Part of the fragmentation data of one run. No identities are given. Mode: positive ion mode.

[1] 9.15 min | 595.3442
       mz   rel_int
===================
 109.0960         3
 199.1079         1
 199.1308         2
 200.1360         1
 257.0270         2
 258.0288         3
 259.0298         2
 409.1364         2
 465.2072         7
 483.2265         2
 493.2854         1
 521.2760         1
 537.2656         2
 539.2831        18
 540.2784         5
 541.2935         1
 593.3331         5
 595.3435       100

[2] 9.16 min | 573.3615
       mz   rel_int
===================
 139.0357        13
 165.0119         6
 167.0308         6
 171.0263        30
 183.0244        27
 197.0054         4
 211.0209        30
 227.0887         6
 239.0190        10
 243.0138         9
 257.0266       100
 258.0295        15
 261.1041         9
 275.0454         4
 299.0686         4
 365.1335         9
 571.4139         6
 573.3588         4

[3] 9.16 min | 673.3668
       mz   rel_int
===================
 163.0674         5
 209.0432         5
 245.1381         5
 277.0699         5
 279.1199        10
 305.0712         6
 351.1405         5
 352.1390         6
 353.1418         4
 407.2025        73
 408.1939         4
 408.2187         5
 488.1721         4
 543.2312        14
 617.3028        16
 618.3060         5
 619.3043         5
 673.3656       100

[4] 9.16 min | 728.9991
       mz   rel_int
===================
 117.0866        30
 175.1282        36
 186.1207        36
 215.1409        16
 244.1641        24
 273.1855        24
 291.2145        16
 331.2095        17
 389.2470        25
 447.2907        35
 448.2922        18
 505.3333        16
 563.3676        15
 621.4138        16
 679.4607        32
 726.4733        42
 727.4929        18
 729.0004       100

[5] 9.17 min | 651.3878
       mz   rel_int
===================
 160.9936         4
 161.1268         4
 207.0038        11
 211.1004         3
 232.9818         4
 235.0005         4
 250.9910        11
 260.9710         4
 263.0724         5
 278.9880        62
 279.9930         6
 296.9970        22
 335.0515        13
 337.1010       100
 338.1045        15
 353.0580         4
 409.1246        15
 649.4650         3

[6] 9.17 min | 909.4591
       mz   rel_int
===================
 191.0929         5
 228.1639         6
 239.1392         5
 337.1078         8
 371.2285         5
 382.2014         5
 397.2026         5
 475.3180         5
 516.3151         5
 545.3889         5
 593.3243         7
 594.3366         6
 595.3432       100
 596.3428        32
 597.3511         8
 673.3768        13
 823.5786         5
 907.6083         8

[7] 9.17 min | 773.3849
       mz   rel_int
===================
 107.0678         6
 117.0868         9
 144.0698         5
 149.0665         7
 184.0656        12
 195.0760         6
 431.1040         8
 434.3116         5
 487.1628        12
 528.2369         9
 643.2562         8
 644.2480         6
 679.4418         6
 699.3027        11
 717.3210        11
 769.5153         7
 771.4988        11
 773.3862       100

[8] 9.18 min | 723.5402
       mz   rel_int
===================
 115.0708        17
 117.0868       100
 157.1185        38
 175.1295        76
 186.1220        45
 233.1722        92
 291.2172        49
 302.2035        17
 309.2280        17
 349.2527        19
 389.2483        33
 447.2956        25
 465.3411        18
 505.3347        34
 542.4384        44
 563.3796        23
 621.4152        19
 721.3729        33

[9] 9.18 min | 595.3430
       mz   rel_int
===================
 115.0722         6
 177.1141         5
 195.1194         6
 199.1302         7
 389.1209         5
 407.1231         5
 425.1412         5
 463.1948        10
 465.2097         7
 481.2073        19
 493.2675         5
 519.2577         8
 537.2681        40
 538.2682        16
 539.2899        11
 593.3260       100
 593.4324         6
 595.3436        85

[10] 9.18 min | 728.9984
       mz   rel_int
===================
 117.0871        34
 175.1299        48
 186.1210        21
 206.1362        14
 215.1489        15
 233.1734        27
 244.1656        20
 273.1857        24
 313.1994        24
 389.2427        25
 447.2930        37
 505.3358        36
 563.3705        22
 621.4139        20
 726.0179        28
 726.4821        41
 726.5414        20
 729.0026       100

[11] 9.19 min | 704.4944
       mz   rel_int
===================
 117.0876        28
 175.1290        21
 176.1333        11
 233.1690        16
 273.1953        11
 309.2192         9
 337.0982        13
 365.1357        83
 367.2677        11
 369.0769        20
 524.4377        12
 540.4562        60
 541.4746        21
 542.4424       100
 543.4449        33
 555.2759        11
 701.5027        12
 702.5168        30

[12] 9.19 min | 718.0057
       mz   rel_int
===================
 115.0698        33
 117.0851        27
 133.0826        27
 157.1218        21
 175.1298       100
 176.1339        22
 233.1698        58
 234.1658        20
 291.2110        31
 421.0916        18
 465.3477        18
 542.4415        52
 556.4449        22
 557.4589        26
 563.3745        31
 702.4949        22
 715.4390        27
 715.4733        26

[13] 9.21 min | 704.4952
       mz   rel_int
===================
 157.1154        13
 163.0713        12
 233.1761        27
 291.2096        15
 351.0690        24
 355.2520        14
 365.1343        79
 377.3193        16
 425.1406        43
 426.1423        14
 540.4638        93
 541.4601        36
 542.4398       100
 543.4445        24
 701.4027        14
 701.4435        17
 701.5291        14
 702.5167        22

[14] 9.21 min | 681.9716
       mz   rel_int
===================
 149.1307         7
 175.1311         6
 203.1245        15
 229.0296         6
 231.1525         6
 233.0316        10
 291.2159         5
 309.2764        19
 310.2774         5
 327.1410         5
 337.1026        42
 338.1094         8
 365.1335        92
 366.1369        25
 367.1329         8
 401.2122         7
 679.4034       100
 680.4064        53

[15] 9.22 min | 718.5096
       mz   rel_int
===================
 117.0855        18
 175.1282        41
 176.1250        13
 233.1690        48
 251.1856        23
 291.2135        22
 309.2329        12
 313.0125        16
 389.2543        14
 523.2551        23
 556.4550       100
 557.4632        23
 558.4635        27
 621.4188        15
 701.4915        25
 715.4235        21
 715.4904        25
 718.5170        13

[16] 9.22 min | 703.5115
       mz   rel_int
===================
 117.0862        26
 175.1289        20
 176.1305        19
 215.1354        13
 233.1719        25
 365.1335        62
 369.0821        37
 377.3255        21
 384.3808        28
 425.1419        29
 540.4612       100
 541.4618        37
 542.4293        18
 542.4612        20
 543.4509        39
 700.5106        27
 701.4451        34
 701.5046        55

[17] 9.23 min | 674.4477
       mz   rel_int
===================
 277.0691        40
 279.1212        39
 281.0332        12
 295.0828        15
 305.0654       100
 323.0748        73
 324.0786        21
 333.1337        16
 349.1206        11
 351.1449        25
 365.1300        11
 379.1369        58
 380.1408        16
 407.2029        26
 408.2114        14
 435.1964        20
 512.4210        12
 671.4531        16

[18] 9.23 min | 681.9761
       mz   rel_int
===================
 203.1260         4
 258.1635         3
 271.0752         3
 337.1018        22
 338.1050         6
 365.1335        32
 366.1396         4
 367.1379         4
 401.2159         3
 679.4037       100
 680.4029        50

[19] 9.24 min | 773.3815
       mz   rel_int
===================
 107.0880         8
 176.1338         8
 207.2063         7
 227.1257         7
 278.2436         9
 351.1939         7
 365.1331        14
 424.3177         7
 461.3546        10
 480.3087         9
 506.3457         8
 699.3255        13
 717.3234        11
 770.4868        10
 771.4470        11
 771.5082        15
 771.5555        11
 773.3815       100

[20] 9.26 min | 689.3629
       mz   rel_int
===================
 197.0057        16
 207.1292         6
 215.0270         6
 235.0372         6
 335.1521         6
 337.1063         9
 423.2016        15
 479.2600        43
 480.2727        13
 497.2725        38
 498.2733        14
 530.3629         7
 633.2981        23
 634.3033         8
 686.4316         7
 686.9478         8
 687.4871        43
 689.3622       100

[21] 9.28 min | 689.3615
       mz   rel_int
===================
  82.0588         8
 101.0921         9
 126.0590        10
 163.0763         9
 197.0040        16
 215.0168        27
 309.0966         9
 423.1992        17
 479.2582        69
 480.2730        13
 497.2766        40
 499.2771         9
 545.3129        11
 633.3166        12
 634.2997        10
 687.4293        19
 687.4902        46
 689.3645       100

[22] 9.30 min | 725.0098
       mz   rel_int
===================
 115.0719        52
 117.0885        32
 125.1264        17
 157.1187        32
 173.1120        15
 175.1300        22
 185.1118        40
 231.1585        18
 233.1716        53
 243.1513        17
 289.1913        15
 291.2166        16
 389.2469        16
 483.3666        16
 619.4044        25
 722.5424        18
 723.3860       100
 723.4698        54

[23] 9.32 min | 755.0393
       mz   rel_int
===================
 117.0858        41
 157.1208        25
 175.1299       100
 186.1186        15
 206.1433        22
 233.1728        59
 251.1815        15
 291.2169        15
 309.2217        15
 389.2468        30
 560.5049        33
 621.4213        17
 722.5607        19
 751.4024        17
 751.5721        16
 752.3893        16
 752.5222        19
 753.4952        19

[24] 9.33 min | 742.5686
       mz   rel_int
===================
 115.0700        10
 117.0866        13
 119.0462         9
 149.0625         9
 175.1284        12
 227.1968        13
 243.2105        16
 244.2149        15
 260.2342        41
 278.2620         9
 291.2306        10
 300.2883        13
 311.2928       100
 312.2938        10
 487.3282         9
 542.4922        20
 560.5011         9
 739.4488        11

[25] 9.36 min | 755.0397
       mz   rel_int
===================
 115.0713        26
 117.0878        69
 157.0996        20
 157.1197        28
 175.1313       100
 186.1191        37
 215.1430        18
 215.1581        16
 233.1715        71
 234.1785        19
 244.1622        21
 291.2141        39
 389.2505        26
 447.2910        30
 505.3373        28
 563.3793        17
 679.4631        20
 755.0389        20

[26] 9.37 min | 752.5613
       mz   rel_int
===================
 115.0713        37
 117.0874        61
 157.1211        17
 175.1289       100
 215.1438        16
 215.1596        17
 233.1734        77
 244.1619        17
 273.1840        29
 291.2131        18
 349.2616        24
 389.2465        15
 407.2964        24
 425.3195        16
 447.2890        30
 483.3511        15
 505.3336        20
 616.4689        20

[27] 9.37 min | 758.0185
       mz   rel_int
===================
 117.0874        28
 157.1165        21
 186.1199        26
 215.1450        17
 233.1740        18
 244.1627        26
 273.1847        18
 291.2137        34
 389.2478        16
 390.2534        26
 447.2892        39
 503.3224        19
 505.3333        22
 560.5019        22
 621.4263        19
 722.5490        20
 755.5445        38
 758.0204       100

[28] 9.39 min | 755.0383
       mz   rel_int
===================
 115.0699        24
 117.0866       100
 157.1172        37
 175.1300        97
 186.1215        64
 215.1421        22
 233.1720        69
 244.1640        23
 251.1817        16
 291.2141        29
 367.2695        16
 389.2488        25
 407.2986        20
 447.2933        38
 505.3335        33
 563.3750        18
 621.4238        29
 755.0349        30

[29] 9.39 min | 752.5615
       mz   rel_int
===================
 115.0690        16
 117.0859        61
 157.1174        46
 175.1300        85
 186.1237        19
 204.1502        21
 215.1604        17
 233.1720       100
 234.1729        18
 273.1822        27
 291.2155        29
 349.2578        31
 389.2481        21
 407.3009        20
 447.2942        24
 465.3420        17
 563.3776        18
 621.4182        19

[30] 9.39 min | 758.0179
       mz   rel_int
===================
 117.0858        14
 157.0987        18
 157.1200        19
 175.1309        48
 186.1202        15
 215.1450        13
 233.1709        29
 244.1636        25
 273.1849        28
 389.2491        25
 447.2935        34
 505.3327        18
 563.3780        15
 564.3878        14
 621.4212        15
 755.0375        18
 755.5444        31
 758.0177       100

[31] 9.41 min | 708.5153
       mz   rel_int
===================
 117.0857         8
 163.0888         9
 175.1331        17
 203.1239        22
 215.1402        10
 283.1841         9
 291.2161         9
 355.2810         9
 365.1333        36
 391.1089         9
 465.3432         9
 675.5283         9
 705.3790       100
 705.4501        19
 705.5222        20
 706.3808        35
 706.4606        12
 708.5247        14

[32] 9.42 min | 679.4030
       mz   rel_int
===================
 107.0454         8
 133.0773         9
 135.1163        13
 137.1380         7
 175.0974         8
 183.0639         8
 189.1058        11
 321.0612        13
 337.1049        31
 365.1337       100
 366.1334        17
 423.3688         7
 479.2534         8
 575.3428         9
 621.3236         8
 677.3813        38
 677.4581        21
 679.3932        68

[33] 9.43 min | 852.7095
       mz   rel_int
===================
 113.0550         5
 135.0725         5
 173.0643         5
 201.1849         6
 277.2146         9
 283.2603       100
 284.2617         8
 291.1853         6
 291.2212         5
 310.1893         5
 407.3855         5
 503.3291         6
 505.3283         6
 537.3434         6
 576.5103         6
 748.5168         5
 849.6234        18
 852.7206        11

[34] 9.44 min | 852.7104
       mz   rel_int
===================
 117.0868         7
 149.0534        10
 173.1144         8
 183.2070        10
 233.1858         7
 259.0740         9
 263.2405         9
 283.2593       100
 284.2632        21
 381.2772         7
 494.3608         7
 537.3735        11
 797.5288         9
 808.0008        11
 837.5795        11
 849.4432        10
 850.6019         8
 850.6677        12

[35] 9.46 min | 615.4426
       mz   rel_int
===================
 103.0340         8
 109.0960         8
 113.0929         5
 124.1614         5
 129.0117         6
 149.1331         5
 203.1329         6
 229.1875         5
 261.1341         9
 310.3081         7
 312.2954         6
 337.1638         6
 379.3387         5
 425.3345         8
 441.3232        11
 453.3430         6
 613.4603        15
 615.4385       100

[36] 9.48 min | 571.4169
       mz   rel_int
===================
  83.0801         4
  93.0639         3
 111.0819         3
 121.0977         3
 133.0819         4
 139.0735         3
 146.1031         4
 154.0813         5
 261.1492         3
 321.2375         3
 324.2130         3
 328.2893         3
 387.2500         5
 513.2675         4
 531.3938         3
 568.4760         3
 569.4396        11
 571.4124       100

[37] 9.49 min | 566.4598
       mz   rel_int
===================
 123.1541         6
 133.0786         9
 135.0414         8
 151.0715        10
 159.1113         6
 175.1466         7
 189.1610         6
 193.1161         7
 227.1755         8
 262.1160         6
 298.2996         7
 311.2955       100
 312.2950        10
 313.3075         9
 314.3152         7
 507.3438         8
 563.4041        12
 564.3641        10

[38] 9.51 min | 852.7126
       mz   rel_int
===================
  99.0418         7
 175.1533         7
 193.0804         6
 226.9652         6
 227.1283        14
 283.2599       100
 284.2612        27
 296.1632         7
 346.2516         6
 507.3618         7
 537.3046         7
 543.4476         8
 696.4434         7
 733.4921         9
 849.4609        11
 850.4604         9
 850.6524         9
 852.7112        19

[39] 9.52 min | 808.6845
       mz   rel_int
===================
 115.0743         7
 133.0783         7
 165.0929         6
 173.1112         7
 183.2165         8
 277.2146         6
 283.2616       100
 284.2629        34
 296.2578         9
 329.3209         7
 465.3868         8
 472.3234         6
 607.5426         6
 636.3924         6
 716.9645         6
 805.5369        14
 805.5883        14
 806.5958        20

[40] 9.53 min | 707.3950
       mz   rel_int
===================
  99.0741         2
 295.0067         2
 296.0108         2
 297.0106         4
 313.0191         2
 314.0189         2
 315.0245         2
 365.1295         7
 505.2695         2
 533.2645         3
 577.2620         7
 578.2595         5
 606.3401         2
 651.3385        18
 652.3434         3
 705.4474         1
 705.5822         1
 707.3961       100

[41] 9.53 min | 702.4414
       mz   rel_int
===================
 177.0141         7
 223.0200        21
 249.0009        15
 251.0128         7
 267.0147        15
 277.0007         9
 295.0064       100
 296.0087         9
 313.0158        83
 314.0244        10
 315.0223         8
 323.0739         5
 351.0702         4
 369.0761        18
 370.0868         6
 425.1406        16
 481.2080         5
 702.4498         8

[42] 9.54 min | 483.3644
       mz   rel_int
===================
  94.0663         6
 123.1192         6
 133.0992        11
 137.1274         7
 149.0607         8
 163.1067         9
 168.0711         6
 229.1927         7
 236.2047         8
 251.1235         8
 309.2741         6
 325.2415         6
 332.3076         7
 368.2820         5
 407.2993         7
 466.3794         6
 481.3594        63
 483.3659       100

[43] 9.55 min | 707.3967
       mz   rel_int
===================
 211.1677         2
 295.0090         4
 333.0385         3
 334.0443         2
 365.1331         6
 366.1397         2
 445.1590         2
 521.2059         2
 533.2708         3
 539.2751         3
 577.2635         3
 595.2830         3
 633.3145         2
 651.3431        12
 652.3330         4
 705.3886         2
 705.4739         4
 707.3968       100

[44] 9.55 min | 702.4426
       mz   rel_int
===================
 223.0198        27
 239.0179         6
 249.0027        17
 257.0240        10
 267.0091        12
 276.9958         5
 295.0078       100
 296.0116         6
 310.9965        13
 313.0166        80
 314.0207         6
 323.0707         5
 351.0796         7
 369.0832        10
 370.0858         5
 425.1455         8
 699.4958         5
 702.4435         7

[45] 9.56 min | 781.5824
       mz   rel_int
===================
 117.0864        34
 157.1184        22
 159.1362        21
 175.1293       100
 233.1740        42
 365.1363        23
 389.2471        27
 407.2971        22
 425.3106        25
 447.3040        30
 505.3354        25
 563.3787        19
 679.4542        21
 735.4814        19
 749.5812        17
 779.4675        30
 779.5421        18
 781.5798        40

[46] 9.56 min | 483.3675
       mz   rel_int
===================
  99.0496        11
 122.0635         9
 167.0994         7
 180.9746         7
 183.1649         7
 195.0650         8
 205.1951         8
 219.1195         7
 267.1553         7
 323.1781         8
 367.2725         6
 439.3385         7
 447.2076         7
 480.3354         9
 481.2861        11
 481.3586        33
 481.4005        10
 483.3711       100

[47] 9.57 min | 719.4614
       mz   rel_int
===================
 236.9990        38
 255.0102        57
 264.9920        54
 267.0871        37
 283.0032        57
 323.1542        76
 329.0134        39
 337.1050       100
 339.0714        53
 367.1337        43
 423.2058        81
 424.2036        38
 469.1955        35
 525.2594        43
 531.3681        62
 667.3268        44
 717.4825        59
 717.5524        55

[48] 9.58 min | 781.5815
       mz   rel_int
===================
 115.0720        24
 117.0854        67
 157.1177        24
 175.1303       100
 233.1712        98
 244.1629        23
 273.1821        30
 291.2133        50
 309.2233        21
 349.2543        34
 365.1364        21
 447.2893        20
 558.4196        20
 563.3650        25
 621.4145        19
 737.5149        26
 779.4573        74
 781.5912        35

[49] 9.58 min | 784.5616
       mz   rel_int
===================
 117.0870        51
 157.1188        42
 175.1293        93
 215.1402        31
 215.1636        33
 233.1722       100
 244.1642        30
 270.7029        36
 291.2136        61
 349.2567        40
 389.2462        36
 407.2971        32
 447.2963        40
 465.3411        32
 563.3821        29
 781.5797        29
 782.5629        35
 784.5618        62

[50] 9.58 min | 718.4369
       mz   rel_int
===================
 237.0060        48
 255.0126        69
 264.9954       100
 265.9960        32
 282.9993        29
 283.2628        53
 311.0758        40
 333.0371        39
 337.1041        48
 339.0692        46
 367.1371        67
 368.1450        36
 423.1999        58
 424.2046        34
 451.1910        45
 525.2701        29
 526.2648        29
 716.5228        36

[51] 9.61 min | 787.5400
       mz   rel_int
===================
 115.0710        18
 117.0880        24
 175.1291        42
 186.1231        38
 215.1451        18
 233.1749        23
 244.1588        27
 309.2805        19
 389.2484        32
 447.2914        27
 505.3329        38
 563.3845        25
 621.4177        50
 679.4584        18
 737.4954        20
 784.0510        24
 784.5558        23
 787.5424       100

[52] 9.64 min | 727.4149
       mz   rel_int
===================
 137.1273        16
 157.1213        16
 175.1305        20
 227.1236        15
 337.2784        11
 479.2589        15
 484.3758        11
 574.3788        13
 671.3493        17
 687.4389        16
 723.3859        37
 724.3246        12
 724.3930        56
 725.4056        42
 725.4880        21
 725.5900        39
 725.8392        11
 727.4106       100

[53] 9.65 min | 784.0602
       mz   rel_int
===================
 117.0869       100
 157.1180        48
 175.1296        83
 186.1216        39
 215.1459        54
 233.1718        88
 244.1656        31
 273.1828        30
 291.2138        59
 389.2502        45
 407.2967        29
 447.2916        34
 505.3376        31
 563.3713        39
 621.4185        32
 679.4590        26
 737.4999        30
 784.0541        55

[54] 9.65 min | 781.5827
       mz   rel_int
===================
 115.0711        41
 117.0878        85
 157.1196        47
 175.1306       100
 186.1218        49
 215.1404        36
 233.1716        73
 244.1649        36
 273.1861        26
 291.2127        63
 302.2039        23
 349.2579        22
 425.3132        22
 447.2903        29
 505.3334        25
 621.4156        26
 779.4600        32
 781.5818        34

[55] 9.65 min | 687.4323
       mz   rel_int
===================
 179.0289         7
 207.0296         5
 223.0216         7
 225.0378        16
 229.0329         6
 241.0342         4
 251.0154        12
 267.0112         6
 269.0237         9
 295.0052        11
 297.0208       100
 298.0257         6
 301.0158        11
 313.0176         5
 315.0323        69
 316.0383         7
 333.0436         7
 371.1037         9

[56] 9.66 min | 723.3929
       mz   rel_int
===================
 175.1303         2
 233.1688         2
 283.2595         6
 305.0384         1
 325.1520         1
 333.0359         2
 424.2086         2
 425.2088         2
 463.1599         2
 519.2302         2
 593.2535         2
 611.2638         3
 612.2626         1
 667.3279        12
 668.3400         5
 721.4138         3
 721.5058         2
 723.3913       100

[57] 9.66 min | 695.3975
       mz   rel_int
===================
 171.1121         6
 197.1592         5
 227.1275        13
 241.1795         8
 399.2385        10
 401.2316         7
 419.1995        11
 491.3668         9
 521.2607        10
 593.3254         7
 594.3384         6
 621.3332        14
 661.4591         9
 691.4691         6
 692.4479         6
 693.4443        10
 693.5223         8
 695.3946       100

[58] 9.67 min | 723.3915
       mz   rel_int
===================
 117.0876         2
 233.1720         2
 283.2578         3
 333.0328         2
 389.2476         1
 423.1966         2
 424.2049         2
 438.2890         1
 555.2137         1
 599.4158         1
 611.2671         4
 667.3314        13
 668.3326         6
 669.3430         1
 721.4125         5
 721.4852         2
 721.5773         1
 723.3919       100

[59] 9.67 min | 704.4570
       mz   rel_int
===================
 179.0305         6
 223.0213         8
 225.0359        16
 249.0027         7
 251.0126        12
 267.0127        10
 269.0253         7
 295.0054        19
 296.0093         6
 297.0216       100
 298.0239        12
 313.0178        11
 315.0338        81
 316.0399        11
 323.0745         8
 333.0428         7
 371.0970        24
 427.1557        10

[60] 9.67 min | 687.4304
       mz   rel_int
===================
 179.0351         6
 223.0214         8
 225.0354        28
 227.1255         6
 249.0013         6
 251.0224         6
 267.0092         6
 269.0247        14
 295.0071        10
 297.0214       100
 298.0239        10
 301.0215        13
 315.0323        70
 316.0379         9
 323.0713         7
 371.0879         9
 685.4877         7
 687.4396         7

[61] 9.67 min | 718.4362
       mz   rel_int
===================
 236.9991        11
 239.0153        10
 239.0876        29
 267.0846        10
 283.2593        14
 294.0683         9
 295.1508        17
 311.0744        22
 323.1451        42
 324.1497        10
 349.1255        12
 367.1359        31
 397.2207        17
 423.1981       100
 424.2020        27
 497.2723        27
 498.2753         9
 525.2647        16

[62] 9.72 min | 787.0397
       mz   rel_int
===================
 117.0868        25
 159.1350        17
 175.1268        52
 186.1225        46
 215.1414        18
 389.2521        30
 393.2917        59
 447.2915        39
 505.3355        18
 506.3381        16
 563.3729        35
 621.4188        25
 679.4618        17
 737.4980        17
 784.0524        23
 784.5541        38
 785.5327        68
 787.0430       100

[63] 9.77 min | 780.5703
       mz   rel_int
===================
 101.0900        27
 115.0707        81
 117.0873        60
 157.1188        45
 175.1293       100
 185.1075        32
 186.1198        35
 233.1741        71
 289.2007        33
 331.2054        30
 367.2773        30
 407.3011        31
 679.4705        32
 737.5043        32
 777.5063        28
 777.5480        34
 778.5068        30
 780.5587        45

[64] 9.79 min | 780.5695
       mz   rel_int
===================
 115.0716        31
 117.0864        44
 157.1178        34
 175.1292       100
 185.1126        30
 215.1582        26
 233.1723        43
 271.1884        31
 337.1128        25
 407.2987        28
 447.3132        47
 483.3554        27
 487.3120        31
 503.3170        35
 505.3367        49
 679.4523        23
 777.5101        42
 777.5565        37

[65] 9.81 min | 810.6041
       mz   rel_int
===================
 117.0861        62
 175.1282       100
 215.1508        23
 233.1708        45
 273.1869        26
 283.2600        51
 284.2663        24
 291.2128        21
 302.2075        19
 349.2572        29
 365.1331        19
 389.2664        18
 407.3044        23
 447.2897        27
 505.3360        19
 563.3752        21
 808.6826        78
 810.6024        31

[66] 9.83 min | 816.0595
       mz   rel_int
===================
 117.0855        24
 175.1297        20
 186.1210        29
 233.1739        18
 244.1627        23
 389.2473        32
 447.2945        29
 505.3336        29
 563.3759        32
 564.3851        18
 621.4167        21
 679.4623        25
 737.4955        19
 795.5411        22
 813.0812        24
 813.5798        45
 813.6378        60
 816.0623       100

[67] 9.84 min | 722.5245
       mz   rel_int
===================
 115.0695        21
 117.0875        70
 157.1200        64
 175.1316        58
 186.1194        19
 233.1717        49
 283.2583       100
 291.2146        34
 292.2157        25
 302.2115        23
 438.2881        22
 447.2855        32
 505.3390        20
 563.3727        30
 679.4514        26
 719.4960        27
 720.5069        36
 720.6265        28

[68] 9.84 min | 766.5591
       mz   rel_int
===================
  87.0414        18
 117.0877        16
 157.1209        15
 175.1278        19
 203.1280         8
 233.1702        15
 283.2630       100
 284.2641        24
 337.1077        10
 365.1333        10
 377.2642         9
 599.4333        10
 763.5198        27
 763.5811        11
 764.4609        14
 764.5349         9
 764.6556        45
 766.5634        13

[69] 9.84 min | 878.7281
       mz   rel_int
===================
 133.0849         5
 277.2173         6
 301.2323         5
 309.2761       100
 310.2781        35
 312.2898         6
 315.2825         6
 319.2270         6
 353.3024         7
 389.1963         7
 429.0292         6
 483.3838         6
 763.5021         5
 875.5297         7
 875.6209         7
 876.5922         9
 876.6976         7
 878.7357        29

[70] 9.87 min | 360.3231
       mz   rel_int
===================
  77.0317         4
 105.0290       100
 106.0312        12
 106.0674         4
 163.0710        48
 164.0786         3

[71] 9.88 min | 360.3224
       mz   rel_int
===================
  91.0453         8
 105.0300       100
 106.0309        13
 163.0710        94
 164.0679         7
 314.2346         6

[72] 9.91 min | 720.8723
       mz   rel_int
===================
 115.0717        19
 117.0891        24
 157.1203        57
 166.1227        17
 175.1307        98
 215.1420        32
 233.1708        59
 234.1770        26
 283.2588       100
 291.2190        19
 331.2521        18
 389.2521        19
 407.2934        33
 447.2932        29
 505.3400        19
 540.4262        18
 563.3734        33
 621.4188        17

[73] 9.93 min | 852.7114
       mz   rel_int
===================
 133.0793         8
 193.1306         3
 223.1230         4
 283.2601       100
 284.2641        24
 386.7881         3
 505.3652         4
 534.3769         6
 535.3827         5
 537.3694         4
 597.4675         4
 816.0681        10
 816.5668         4
 817.0668         4
 850.4487         4
 850.5492         5
 850.7002         4
 852.7153        21

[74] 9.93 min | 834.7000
       mz   rel_int
===================
 177.1105        12
 183.2136         7
 291.2698         5
 309.2762       100
 310.2782        13
 311.2932        13
 322.9972         6
 337.1078         7
 349.2663         6
 369.0091         9
 397.0741         8
 491.3648         9
 533.3782         8
 534.3829         7
 537.2687         6
 670.5593         5
 831.5491         8
 834.6885        19

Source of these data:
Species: Homo sapiens
Mass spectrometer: maXis
Study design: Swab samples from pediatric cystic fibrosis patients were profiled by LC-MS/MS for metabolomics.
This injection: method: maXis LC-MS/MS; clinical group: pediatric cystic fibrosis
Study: Pediatric CF samples
Keywords: Cystic fibrosis, pediatric
